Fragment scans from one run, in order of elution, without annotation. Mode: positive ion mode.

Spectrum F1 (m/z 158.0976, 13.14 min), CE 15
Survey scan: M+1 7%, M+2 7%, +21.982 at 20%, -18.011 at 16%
115.0536:228 119.1092:200 135.0970:685 143.0741:999 158.0965:628

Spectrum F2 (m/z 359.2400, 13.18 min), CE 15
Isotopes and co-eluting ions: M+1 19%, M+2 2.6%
111.9856:34 127.0905:73 132.0861:33 139.9894:47 167.1044:40 207.7648:33 229.7720:34 253.2725:36 292.0719:40 294.0414:60 299.1791:59 332.9829:34 338.9485:40 359.2398:999

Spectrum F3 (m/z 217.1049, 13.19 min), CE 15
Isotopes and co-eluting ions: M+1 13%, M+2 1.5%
109.0119:319 136.0863:338 150.1084:999 151.1103:298 161.1301:501 161.1349:723 176.1326:531 177.0489:553 204.0798:574

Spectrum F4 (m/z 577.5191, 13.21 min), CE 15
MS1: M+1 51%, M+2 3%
149.1317:95 231.9943:56 235.0997:77 283.1483:68 349.2376:53 352.2215:62 383.1693:62 405.2275:92 467.3687:68 476.3349:154 516.7558:53 538.3526:53 577.5139:999 577.5258:415

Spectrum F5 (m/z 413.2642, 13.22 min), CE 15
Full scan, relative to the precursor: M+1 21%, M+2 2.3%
124.0880:200 158.0979:271 238.9513:150 286.9171:150 289.1338:180 301.1354:221 310.6652:160 344.1954:261 371.1490:202 371.1580:999 372.1646:351 373.1512:180 373.1606:431 413.2657:276

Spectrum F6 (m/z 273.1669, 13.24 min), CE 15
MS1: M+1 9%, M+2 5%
101.1020:224 119.0744:224 141.0721:184 142.9762:204 143.0022:177 143.0781:257 176.1456:204 184.9511:310 199.1389:606 216.9055:191 222.7491:198 229.7913:211 262.9107:185 273.1656:999

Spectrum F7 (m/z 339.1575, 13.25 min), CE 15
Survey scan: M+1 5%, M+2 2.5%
142.9401:454 191.1046:999 193.0765:885 200.1431:659 230.1372:431 232.9769:726 250.1390:704 266.0645:386 269.2319:500 296.2978:726 296.7913:477 304.9547:363 334.8441:431 339.1595:772

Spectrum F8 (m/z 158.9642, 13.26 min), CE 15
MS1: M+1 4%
102.0345:485 106.0685:542 122.0815:999 144.0715:885 145.0912:428 155.9276:457

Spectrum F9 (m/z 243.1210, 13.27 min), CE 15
124.0898:999 138.0684:555 143.0885:666 146.0988:488 157.0362:376 158.0959:533 160.1145:776 162.0688:422 163.9593:355 173.1080:355 174.1282:577 175.0845:333 175.0998:733 227.1096:577

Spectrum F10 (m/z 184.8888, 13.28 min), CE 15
107.0716:999 169.0880:766

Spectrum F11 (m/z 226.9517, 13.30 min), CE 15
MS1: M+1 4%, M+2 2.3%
102.8939:754 108.0105:402 119.9400:402 124.0855:999 129.1441:526 134.1016:444 134.9895:433 148.0882:420 162.0169:361 164.2154:423 189.1159:547 193.0800:402 210.8860:692 220.0153:516

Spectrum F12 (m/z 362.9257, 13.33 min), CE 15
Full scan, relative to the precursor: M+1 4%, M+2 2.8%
151.1414:583 165.9221:610 196.0823:943 203.0498:999 207.0788:444 227.9582:527 236.9775:527 242.1429:416 242.7345:638 270.9822:444 271.1220:638 301.1818:916 321.1700:860 335.0505:527

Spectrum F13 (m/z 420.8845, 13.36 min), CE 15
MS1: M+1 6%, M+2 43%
148.0272:486 198.0930:543 213.1148:429 282.1520:672 298.1822:500 308.0239:472 328.8274:443 334.1254:443 341.2630:669 341.2697:503 341.8622:472 345.8885:486 364.1796:999 387.4587:543

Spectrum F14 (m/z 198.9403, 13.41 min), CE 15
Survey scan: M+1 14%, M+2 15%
100.9370:171 101.8958:288 101.9526:279 114.9579:999 115.9636:396 118.9204:162 119.9585:194 134.9050:351 139.9857:225 140.9153:162 159.9972:205 172.9234:161 174.9082:171 178.9297:162

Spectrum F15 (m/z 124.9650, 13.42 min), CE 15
109.7749:999

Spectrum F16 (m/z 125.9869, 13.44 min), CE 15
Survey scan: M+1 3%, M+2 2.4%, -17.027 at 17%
106.0840:825 109.9711:862 115.9120:695 117.8355:999 120.9180:820

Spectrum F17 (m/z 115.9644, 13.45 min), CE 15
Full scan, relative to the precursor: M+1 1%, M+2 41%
108.4830:999

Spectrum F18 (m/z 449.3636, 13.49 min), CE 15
148.0859:652 232.8425:760 244.8178:630 268.8731:869 292.8270:847 307.7805:695 326.8169:808 340.7135:739 365.1438:673 374.8084:999 391.8508:739 397.0429:652 413.6786:652 427.1355:673

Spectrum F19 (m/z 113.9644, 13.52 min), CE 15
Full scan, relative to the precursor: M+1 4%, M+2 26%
104.0910:577 104.8971:884 106.8987:807 107.1316:999 110.0674:882

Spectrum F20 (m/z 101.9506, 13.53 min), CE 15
100.7697:999

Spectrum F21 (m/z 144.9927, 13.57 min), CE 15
101.0034:290 103.0502:318 103.9538:140 103.9858:241 123.0253:215 134.8397:215 138.9053:167 140.1483:131 142.8952:999

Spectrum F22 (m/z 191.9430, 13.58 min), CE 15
104.9575:170 105.0358:284 108.9290:250 108.9604:170 110.0080:341 113.9624:999 113.9671:196 123.0398:318 135.0459:489 145.9479:500 168.9261:170 177.0520:273 187.8889:409

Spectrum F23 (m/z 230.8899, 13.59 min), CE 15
116.9302:249 132.9052:999 134.9033:219 135.8926:122 148.0892:117 150.9156:268 152.8942:171 166.9068:132 168.0438:151 173.9360:141 178.0129:205 190.9366:141 194.9154:195 214.0848:195

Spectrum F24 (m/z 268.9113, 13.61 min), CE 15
112.9220:500 138.9657:999 161.9020:615 167.8994:653 181.9230:730 182.9315:747 187.9335:711 190.9105:577 192.8551:557 198.9320:519 209.9413:615 216.9426:519 220.8846:634 244.8800:711

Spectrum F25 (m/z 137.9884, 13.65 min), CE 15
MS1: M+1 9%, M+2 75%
103.1211:313 104.0662:803 106.1160:566 110.0995:509 117.0206:529 121.9730:725 122.1034:310 126.0005:470 128.9988:999 132.0928:384 136.1029:274

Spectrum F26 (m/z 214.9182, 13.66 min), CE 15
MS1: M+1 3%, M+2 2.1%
112.9231:83 113.9657:239 132.9078:146 132.9200:130 132.9563:104 135.1157:156 136.9325:666 151.9340:239 161.9242:317 176.9008:83 187.0775:104 204.1953:114 205.8695:109 208.0595:999

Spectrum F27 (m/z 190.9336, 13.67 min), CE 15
104.9597:603 107.0513:304 110.0101:348 112.9568:999 115.9214:493 130.8822:565 134.9032:304 136.0505:652 149.1061:391 149.9523:369 150.9166:326 159.1154:369 175.9694:652 176.9036:586

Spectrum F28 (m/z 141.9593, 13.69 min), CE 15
102.0139:949 115.0583:999 120.7508:749

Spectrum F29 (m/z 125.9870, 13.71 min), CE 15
114.8965:400 117.0205:360 118.9792:457 119.8629:999 122.1122:639 122.9637:519

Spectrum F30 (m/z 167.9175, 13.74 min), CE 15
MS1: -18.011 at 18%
127.9816:706 130.9576:413 130.9622:999

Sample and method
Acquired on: Waters SYNAPT G2-S
